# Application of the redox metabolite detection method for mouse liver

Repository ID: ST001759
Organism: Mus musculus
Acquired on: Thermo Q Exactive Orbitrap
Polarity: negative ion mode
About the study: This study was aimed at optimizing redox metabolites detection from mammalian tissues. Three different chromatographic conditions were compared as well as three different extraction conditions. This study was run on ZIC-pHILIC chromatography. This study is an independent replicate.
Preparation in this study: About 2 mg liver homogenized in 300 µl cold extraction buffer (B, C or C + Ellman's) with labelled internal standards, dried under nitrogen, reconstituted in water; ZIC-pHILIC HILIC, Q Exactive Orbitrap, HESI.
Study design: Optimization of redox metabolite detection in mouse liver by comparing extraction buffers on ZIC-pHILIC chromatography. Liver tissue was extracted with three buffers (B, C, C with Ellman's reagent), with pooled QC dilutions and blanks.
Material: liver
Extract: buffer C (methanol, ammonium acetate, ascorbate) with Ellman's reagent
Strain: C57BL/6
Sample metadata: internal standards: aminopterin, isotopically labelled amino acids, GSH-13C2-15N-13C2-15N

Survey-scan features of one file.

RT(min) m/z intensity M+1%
8.69 461.077 3.3e4 -
8.71 118.051 5.1e5 -
8.71 299.025 2.1e5 -
8.71 167.045 5.4e4 -
8.71 137.024 4.6e4 -
8.71 159.030 4.3e4 -
8.71 410.075 4.1e4 -
8.71 205.052 4.0e4 -
8.71 562.168 3.9e4 -
8.71 412.091 3.3e4 -
8.74 547.169 2.1e5 35
8.74 352.094 1.9e5 -
8.74 115.040 1.7e5 -
8.74 334.126 1.3e5 15
8.74 394.081 8.5e4 -
8.74 198.059 8.2e4 -
8.74 331.093 7.4e4 -
8.74 334.071 6.5e4 -
8.74 313.062 6.5e4 -
8.74 479.088 6.0e4 -
8.74 191.067 5.9e4 -
8.74 377.043 5.1e4 39
8.74 413.076 4.7e4 -
8.74 155.059 4.6e4 -
8.74 120.038 4.4e4 -
8.74 123.999 4.0e4 -
8.74 396.096 4.0e4 -
8.74 241.144 3.5e4 -
8.74 570.154 3.5e4 -
8.74 357.068 3.4e4 -
8.74 116.080 3.3e4 -
8.74 461.131 3.3e4 -
8.76 395.064 3.9e5 15
8.76 76.970 3.1e5 -
8.76 359.120 2.1e5 14
8.76 149.046 2.1e5 -
8.76 87.045 1.8e5 -
8.76 686.104 1.4e5 26
8.76 176.044 1.4e5 -
8.76 310.102 1.3e5 14
8.76 365.053 1.1e5 -
8.76 685.137 1.0e5 -
8.76 663.153 7.5e4 40
8.76 134.047 6.5e4 -
8.76 369.029 6.3e4 -
8.76 97.030 6.0e4 -
8.76 571.151 5.8e4 -
8.76 546.172 5.7e4 -
8.76 421.587 5.6e4 -
8.76 383.985 5.0e4 -
8.76 340.204 4.8e4 -
8.76 127.003 4.6e4 -
8.76 254.697 4.4e4 -
8.76 225.186 4.2e4 -
8.76 141.019 3.8e4 -
8.76 117.056 3.8e4 -
8.76 254.078 3.6e4 -
8.76 105.936 3.5e4 -
8.76 242.221 3.4e4 -
8.76 294.071 3.3e4 -
8.76 267.072 3.1e4 -
8.76 398.085 3.0e4 -
8.78 665.123 2.7e5 26
8.78 383.047 1.2e5 -
8.79 165.019 3.5e5 -
8.79 143.556 1.1e5 -
8.79 84.009 7.9e4 -
8.79 331.051 7.1e4 -
8.79 122.025 6.1e4 -
8.79 305.065 5.6e4 -
8.79 615.183 4.3e4 -
8.79 559.134 3.7e4 -
8.79 331.000 3.6e4 -
8.79 288.918 3.5e4 -
8.79 73.793 3.2e4 -
8.79 328.079 3.1e4 -
8.79 223.134 3.1e4 -
8.81 393.065 4.8e4 -
8.81 289.124 2.4e5 10
8.81 349.059 2.3e5 16
8.81 206.031 1.5e5 -
8.81 341.073 1.4e5 19
8.81 163.073 1.1e5 -
8.81 397.080 1.1e5 -
8.81 227.992 8.7e4 -
8.81 339.058 7.1e4 -
8.81 352.077 6.3e4 -
8.81 241.145 5.6e4 -
8.81 227.071 5.1e4 -
8.81 331.055 5.1e4 -
8.81 185.082 5.0e4 -
8.81 308.981 4.9e4 -
8.81 347.043 3.9e4 -
8.81 260.993 3.7e4 -
8.81 258.985 3.4e4 -
8.81 319.048 3.3e4 -
8.81 269.088 3.1e4 -
8.84 95.980 1.9e5 -
8.84 332.057 1.2e5 -
8.84 231.099 7.1e4 -
